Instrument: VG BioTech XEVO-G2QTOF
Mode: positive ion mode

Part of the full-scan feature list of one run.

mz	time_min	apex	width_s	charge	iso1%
510.230	7.64	1.4e2	2	-	-
242.285	7.64	1.4e2	3	-	-
130.965	7.64	1.3e2	1	-	-
130.007	7.65	3.3e2	3	-	-
186.978	7.65	1.8e2	2	-	-
532.327	7.65	1.8e2	1	-	-
130.050	7.65	1.3e2	11	-	-
509.232	7.66	4.2e2	5	-	-
112.520	7.66	2.0e2	3	-	-
147.932	7.66	1.8e2	2	-	-
553.238	7.66	1.5e2	1	-	-
295.223	7.66	1.4e2	2	-	-
417.246	7.66	2.0e2	3	-	-
143.038	7.66	1.7e2	2	-	-
91.503	7.66	1.5e2	4	-	-
153.123	7.67	1.5e2	2	-	-
113.016	7.67	1.8e2	6	-	-
283.171	7.67	1.5e2	3	-	-
223.988	7.67	1.5e2	3	-	-
199.031	7.67	1.4e2	2	-	-
516.332	7.67	4.6e2	2	-	-
169.088	7.67	2.4e2	2	-	-
510.232	7.67	2.0e2	1	-	-
195.994	7.67	1.9e2	2	-	-
158.954	7.67	1.5e2	1	-	-
128.949	7.67	1.3e2	7	-	-
110.020	7.68	2.0e2	6	-	-
169.082	7.68	1.8e2	2	-	-
283.179	7.68	1.5e2	2	-	-
112.516	7.68	1.4e2	6	-	-
111.517	7.68	1.4e2	2	-	-
197.153	7.68	1.3e2	7	-	-
130.004	7.68	1.3e2	1	-	-
1003.829	7.69	1.6e2	2	-	-
436.262	7.70	1.9e2	2	-	-
141.982	7.70	2.2e2	1	-	-
130.011	7.70	2.1e2	2	-	-
188.955	7.70	1.7e2	2	-	-
451.248	7.70	1.5e2	2	-	-
269.208	7.70	2.2e2	3	-	-
1003.315	7.70	1.4e2	2	-	-
311.201	7.71	1.8e2	3	-	-
185.153	7.71	1.5e2	3	-	-
453.269	7.71	1.8e2	2	-	-
469.254	7.71	1.5e2	1	-	-
511.199	7.71	1.4e2	3	-	-
497.291	7.72	1.4e2	2	-	-
184.979	7.72	2.4e2	2	-	-
153.128	7.72	1.3e2	3	-	-
267.175	7.73	2.2e2	1	1	28
1004.314	7.73	1.6e2	2	-	-
295.227	7.73	1.6e2	6	-	-
1003.568	7.73	1.3e2	4	2	72
90.507	7.74	2.9e2	3	-	-
143.039	7.74	1.6e2	3	-	-
184.988	7.74	3.0e2	2	-	-
130.007	7.74	2.7e2	7	-	-
163.040	7.74	2.3e2	4	-	-
195.990	7.75	1.4e2	4	-	-
224.162	7.76	3.0e2	3	-	-
199.169	7.76	1.3e2	7	-	-
469.258	7.76	3.4e2	6	1	26
186.958	7.76	1.9e2	5	-	-
471.270	7.76	1.7e2	4	-	-
1003.823	7.76	1.5e2	3	-	-
169.974	7.76	1.4e2	5	-	-
435.246	7.76	3.5e2	4	-	-
139.987	7.76	2.9e2	22	-	-
142.121	7.76	2.6e2	8	-	-
91.503	7.76	1.9e2	2	-	-
147.930	7.79	2.2e2	6	-	-
188.962	7.80	1.9e2	1	-	-
452.253	7.81	5.2e2	5	1	40
265.160	7.81	2.4e2	4	-	-
469.242	7.81	1.7e2	3	-	-
525.225	7.81	2.6e2	4	-	-
188.952	7.81	1.3e2	5	-	-
158.001	7.82	5.1e2	9	-	-
153.122	7.82	1.6e2	5	-	-
195.994	7.82	1.3e2	4	-	-
186.955	7.82	1.8e2	1	-	-
223.987	7.83	1.5e2	2	-	-
251.201	7.84	2.0e2	4	-	-
251.197	7.84	2.3e2	3	-	-
186.979	7.84	1.7e2	7	-	-
281.252	7.84	1.5e2	2	-	-
190.957	7.85	1.4e2	2	-	-
281.246	7.85	1.6e2	4	-	-
110.022	7.86	2.1e2	2	-	-
169.977	7.86	1.8e2	3	-	-
148.060	7.86	1.8e2	2	-	-
131.533	7.86	1.5e2	3	-	-
142.123	7.86	3.3e2	4	-	-
188.957	7.86	2.0e2	1	-	-
213.183	7.86	1.5e2	1	-	-
223.992	7.87	2.0e2	2	-	-
469.252	7.87	1.4e2	4	-	-
125.095	7.87	1.3e2	3	-	-
451.252	7.88	1.7e2	1	-	-
182.960	7.88	1.4e2	2	-	-
318.299	7.88	2.3e2	2	-	-
281.249	7.88	2.0e2	2	-	-
141.982	7.88	1.8e2	7	-	-
188.953	7.89	1.4e2	1	-	-
140.993	7.89	1.5e2	2	-	-
433.240	7.90	2.2e2	1	-	-
90.501	7.90	1.7e2	2	-	-
181.157	7.90	1.5e2	4	-	-
147.932	7.90	1.5e2	7	-	-
451.246	7.90	1.8e2	2	-	-
213.187	7.90	1.7e2	2	-	-
199.167	7.90	1.7e2	3	-	-
147.928	7.90	1.5e2	4	-	-
111.521	7.90	3.1e2	10	-	-
186.980	7.90	2.5e2	3	-	-
130.048	7.90	1.6e2	1	-	-
113.014	7.90	1.3e2	2	-	-
111.518	7.91	2.2e2	3	-	-
433.231	7.91	1.4e2	3	-	-
139.989	7.91	3.3e2	8	-	-
526.230	7.91	1.5e2	3	-	-
140.996	7.91	1.4e2	9	-	-
223.994	7.91	1.3e2	2	-	-
113.018	7.92	1.9e2	1	-	-
295.230	7.92	1.5e2	6	-	-
434.240	7.92	1.3e2	3	-	-
142.125	7.92	2.6e2	6	-	-
110.019	7.92	2.0e2	7	-	-
199.172	7.92	1.7e2	8	-	-
158.961	7.93	4.8e2	20	-	-
509.220	7.93	2.9e2	1	-	-
90.505	7.93	3.3e2	15	-	-
224.166	7.93	2.1e2	5	-	-
131.534	7.93	1.6e2	4	-	-
499.235	7.96	4.4e2	4	-	-
511.229	7.96	4.2e2	6	-	-
296.625	7.96	2.7e2	5	-	-
276.602	7.96	1.7e2	5	-	-
489.312	7.98	2.9e2	6	-	-
286.180	7.98	2.5e2	6	-	-
275.630	7.98	2.4e2	5	-	-
283.173	7.98	1.9e2	7	-	-
455.284	7.98	1.7e2	7	-	-
502.320	7.98	1.6e2	7	-	-
155.082	7.98	1.5e2	5	-	-
987.595	8.00	4.8e2	5	-	-
184.987	8.00	4.1e2	6	-	-
91.501	8.01	1.5e2	4	-	-
437.267	8.02	4.0e2	4	1	28
514.318	8.02	2.9e2	7	-	-
493.238	8.02	2.9e2	2	-	-
156.992	8.03	1.7e2	9	-	-
128.950	8.03	1.6e2	7	-	-
112.521	8.03	1.4e2	6	-	-
158.002	8.03	4.1e2	8	-	-
163.040	8.03	2.2e2	5	-	-
455.270	8.03	1.9e2	4	-	-
111.526	8.03	1.7e2	2	-	-
188.955	8.03	1.3e2	1	-	-
149.929	8.04	1.7e2	7	-	-
195.995	8.04	1.4e2	2	-	-
130.006	8.04	2.6e2	2	-	-
516.346	8.04	2.1e2	5	-	-
169.976	8.04	1.8e2	2	-	-
437.259	8.04	1.7e2	2	-	-
517.342	8.04	1.5e2	1	-	-
269.214	8.04	1.4e2	5	-	-
131.534	8.04	1.7e2	2	-	-
102.033	8.04	1.4e2	2	-	-
493.248	8.04	1.4e2	2	-	-
142.990	8.04	1.4e2	1	-	-
190.954	8.05	1.9e2	6	-	-
279.231	8.05	1.5e2	4	-	-
199.167	8.05	1.9e2	4	-	-
188.958	8.06	2.0e2	9	-	-
190.958	8.06	1.3e2	2	-	-
281.244	8.06	2.8e2	6	-	-
128.949	8.06	1.5e2	2	-	-
139.984	8.06	2.3e2	1	-	-
115.964	8.06	1.3e2	4	-	-
142.120	8.07	3.1e2	5	-	-
516.325	8.07	2.2e2	3	1	44
453.276	8.07	1.8e2	1	-	-
251.200	8.07	1.4e2	3	-	-
111.519	8.07	2.6e2	3	-	-
153.129	8.07	1.8e2	3	-	-
149.931	8.07	1.4e2	6	-	-
381.075	8.08	1.6e2	3	-	-
267.175	8.08	3.5e2	3	-	-
295.230	8.10	2.6e2	2	-	-
148.060	8.11	2.3e2	5	-	-
171.146	8.11	1.9e2	6	-	-
112.521	8.11	1.4e2	4	-	-
156.991	8.12	1.8e2	4	-	-
223.988	8.12	1.6e2	7	-	-
169.978	8.12	1.4e2	2	-	-
129.128	8.12	4.2e2	4	-	-
91.505	8.12	2.7e2	2	-	-
140.993	8.12	1.4e2	6	-	-
111.521	8.12	3.8e2	4	-	-
129.124	8.13	2.0e2	5	-	-
165.983	8.13	1.3e2	1	-	-
450.229	8.13	2.8e2	3	-	-
111.116	8.13	1.6e2	1	-	-
112.518	8.14	2.7e2	6	-	-
224.161	8.14	2.7e2	4	-	-
163.036	8.14	1.9e2	2	-	-
419.263	8.14	1.7e2	1	-	-
467.240	8.14	1.6e2	5	-	-
142.124	8.14	4.2e2	2	-	-
281.246	8.14	3.1e2	3	-	-
437.257	8.14	2.3e2	1	-	-
500.329	8.15	2.8e2	3	-	-
467.249	8.15	2.3e2	1	-	-
450.246	8.15	2.3e2	2	-	-
472.300	8.15	1.4e2	1	-	-
130.051	8.15	1.4e2	2	-	-
158.963	8.15	2.9e2	4	-	-
387.189	8.15	1.6e2	4	-	-
438.269	8.15	1.3e2	1	-	-
437.272	8.16	3.1e2	4	-	-
113.015	8.16	1.9e2	4	-	-
143.041	8.16	1.3e2	3	-	-
491.220	8.16	5.1e2	5	-	-
142.123	8.16	2.7e2	3	-	-
454.280	8.16	1.9e2	2	-	-
470.289	8.17	3.9e2	3	-	-
514.330	8.17	2.9e2	1	-	-
507.215	8.17	3.5e2	4	-	-
498.337	8.17	1.8e2	2	-	-
267.172	8.18	4.0e2	2	-	-
449.225	8.18	2.4e2	2	-	-
297.243	8.18	1.8e2	2	-	-
493.221	8.18	1.5e2	3	-	-
417.245	8.18	1.8e2	2	-	-
514.318	8.19	5.5e2	4	1	48
486.290	8.19	4.4e2	4	-	-
307.228	8.19	2.3e2	2	-	-
90.508	8.19	2.0e2	2	-	-
223.988	8.19	1.6e2	5	-	-
295.223	8.19	1.4e2	1	-	-
142.118	8.20	3.0e2	4	-	-
498.316	8.20	5.1e2	4	1	36
407.218	8.20	2.2e2	2	-	-
251.200	8.20	2.1e2	2	-	-
526.250	8.20	1.7e2	2	-	-
454.253	8.20	1.4e2	3	-	-
436.252	8.20	3.6e2	3	-	-
326.244	8.20	2.8e2	2	-	-
123.081	8.20	1.7e2	1	-	-
110.018	8.20	1.6e2	2	-	-
484.303	8.20	1.6e2	3	-	-
391.273	8.20	1.3e2	2	-	-
265.159	8.21	4.3e2	4	-	-
215.179	8.21	2.5e2	2	-	-
147.932	8.21	1.6e2	3	-	-
165.983	8.21	1.6e2	3	-	-
233.188	8.21	4.9e2	3	-	-
514.304	8.21	2.1e2	2	-	-
279.236	8.21	1.7e2	3	-	-
190.958	8.21	1.5e2	2	-	-
417.237	8.21	1.5e2	3	-	-
269.211	8.21	1.4e2	3	-	-
113.018	8.22	2.5e2	2	-	-
326.231	8.22	2.5e2	2	-	-
499.314	8.22	1.4e2	5	-	-
224.167	8.22	2.2e2	4	-	-
454.271	8.22	2.2e2	3	-	-
470.304	8.22	1.4e2	1	-	-
110.019	8.22	4.2e2	1	-	-
469.259	8.22	2.4e2	4	-	-
141.985	8.22	1.5e2	2	-	-
156.987	8.22	1.5e2	4	-	-
269.189	8.22	1.4e2	2	-	-
471.282	8.23	2.1e2	3	-	-
153.131	8.23	1.5e2	6	-	-
148.059	8.23	1.5e2	6	-	-
233.189	8.24	2.2e2	1	-	-
326.237	8.24	1.8e2	3	-	-
130.052	8.24	1.5e2	1	-	-
91.502	8.24	1.4e2	5	-	-
184.993	8.25	1.4e2	4	-	-
215.183	8.25	1.4e2	3	-	-
518.341	8.27	3.8e2	4	-	-
156.991	8.27	1.9e2	3	-	-
169.976	8.27	1.6e2	4	-	-
142.125	8.28	3.2e2	3	-	-
490.315	8.28	2.9e2	2	-	-
455.284	8.28	1.7e2	3	-	-
437.266	8.28	2.9e2	4	-	-
511.252	8.28	2.0e2	2	-	-
153.127	8.28	1.7e2	4	-	-
171.152	8.28	1.6e2	5	-	-
149.931	8.28	1.5e2	4	-	-
139.988	8.29	4.6e2	8	-	-
171.098	8.29	3.8e2	4	-	-
251.200	8.29	1.4e2	3	-	-
511.231	8.29	2.2e2	2	-	-
112.518	8.29	2.0e2	1	-	-
227.201	8.30	1.9e2	4	-	-
437.274	8.30	1.8e2	2	-	-
171.103	8.30	4.4e2	2	-	-
419.257	8.30	2.0e2	3	-	-
188.956	8.30	1.9e2	3	-	-
156.991	8.30	1.6e2	3	-	-
224.163	8.31	2.7e2	7	-	-
335.262	8.31	2.0e2	1	-	-
128.950	8.31	1.4e2	2	-	-
169.089	8.31	2.1e2	4	-	-
148.061	8.31	2.1e2	3	-	-
293.217	8.32	1.8e2	1	-	-
223.992	8.32	1.7e2	2	-	-
297.236	8.32	1.4e2	3	-	-
279.232	8.32	3.5e2	1	-	-
335.258	8.32	3.1e2	2	-	-
186.980	8.32	2.2e2	3	-	-
188.961	8.32	1.8e2	2	-	-
90.505	8.33	4.0e2	2	-	-
199.168	8.33	3.8e2	2	-	-
147.929	8.33	1.5e2	5	-	-
113.017	8.33	3.2e2	1	-	-
223.987	8.33	1.8e2	2	-	-
111.116	8.34	3.2e2	4	-	-
153.128	8.34	1.8e2	2	-	-
148.058	8.34	1.6e2	3	-	-
128.104	8.34	1.4e2	2	-	-
186.984	8.35	1.9e2	1	-	-
130.051	8.35	1.8e2	1	-	-
182.960	8.35	2.0e2	2	-	-
158.961	8.35	3.0e2	10	-	-
335.248	8.36	2.8e2	2	-	-
130.009	8.36	2.7e2	2	-	-
199.165	8.37	1.9e2	1	-	-
325.233	8.37	1.5e2	3	-	-
188.954	8.37	1.6e2	2	-	-
186.955	8.37	1.4e2	3	-	-
443.314	8.38	2.6e2	3	-	-
267.170	8.38	2.0e2	2	-	-
139.993	8.38	1.5e2	2	-	-
90.508	8.38	2.7e2	3	-	-
279.235	8.38	2.4e2	1	-	-
169.973	8.38	1.3e2	2	-	-
141.978	8.39	1.4e2	3	-	-
127.041	8.39	1.4e2	3	-	-
142.125	8.39	3.3e2	2	-	-
368.147	8.39	1.9e2	1	-	-
353.268	8.39	5.6e2	4	1	30
269.176	8.39	1.6e2	1	-	-
128.950	8.39	1.4e2	2	-	-
295.209	8.39	1.4e2	2	-	-
184.985	8.40	4.4e2	7	-	-
367.147	8.40	3.6e2	2	-	-
224.160	8.40	2.7e2	5	-	-
195.174	8.40	1.3e2	1	-	-
163.037	8.40	2.6e2	8	-	-
131.532	8.40	1.8e2	6	-	-
148.060	8.41	1.7e2	6	-	-
281.247	8.41	3.3e2	2	-	-
261.220	8.41	2.2e2	3	-	-
186.981	8.41	2.2e2	2	-	-
488.301	8.41	1.4e2	1	-	-
509.222	8.41	1.4e2	4	-	-
158.003	8.41	3.6e2	14	-	-
497.307	8.41	1.7e2	5	-	-
91.501	8.41	1.6e2	3	-	-
335.259	8.42	4.6e2	6	-	-
516.335	8.42	2.2e2	2	-	-
171.147	8.42	2.0e2	3	-	-
453.257	8.42	1.8e2	5	-	-
367.155	8.42	1.7e2	3	-	-
195.993	8.42	1.6e2	3	-	-
184.991	8.42	1.3e2	3	-	-
279.232	8.45	4.8e2	5	-	-
110.020	8.45	3.2e2	4	-	-
297.241	8.45	2.4e2	3	-	-
130.008	8.45	2.2e2	7	-	-
213.186	8.45	1.7e2	3	-	-
169.977	8.45	1.6e2	2	-	-
113.016	8.45	2.5e2	3	-	-
94.046	8.45	1.7e2	3	-	-
251.197	8.45	1.5e2	3	-	-
283.172	8.46	1.4e2	3	-	-
169.081	8.46	1.6e2	3	-	-
190.955	8.47	2.4e2	4	-	-
251.201	8.47	1.6e2	1	-	-
111.521	8.47	4.2e2	6	-	-
188.955	8.48	1.5e2	5	-	-
142.122	8.48	3.9e2	14	-	-
435.253	8.48	3.7e2	2	-	-
91.504	8.48	2.1e2	2	-	-
418.246	8.48	1.4e2	5	-	-
139.987	8.49	4.0e2	8	-	-
436.257	8.49	2.1e2	1	-	-
223.990	8.49	2.0e2	4	-	-
499.335	8.49	2.0e2	3	-	-
498.314	8.49	4.5e2	2	-	-
149.929	8.49	1.5e2	9	-	-
153.126	8.49	1.3e2	4	-	-
158.961	8.50	3.2e2	6	-	-
281.252	8.50	2.7e2	6	-	-
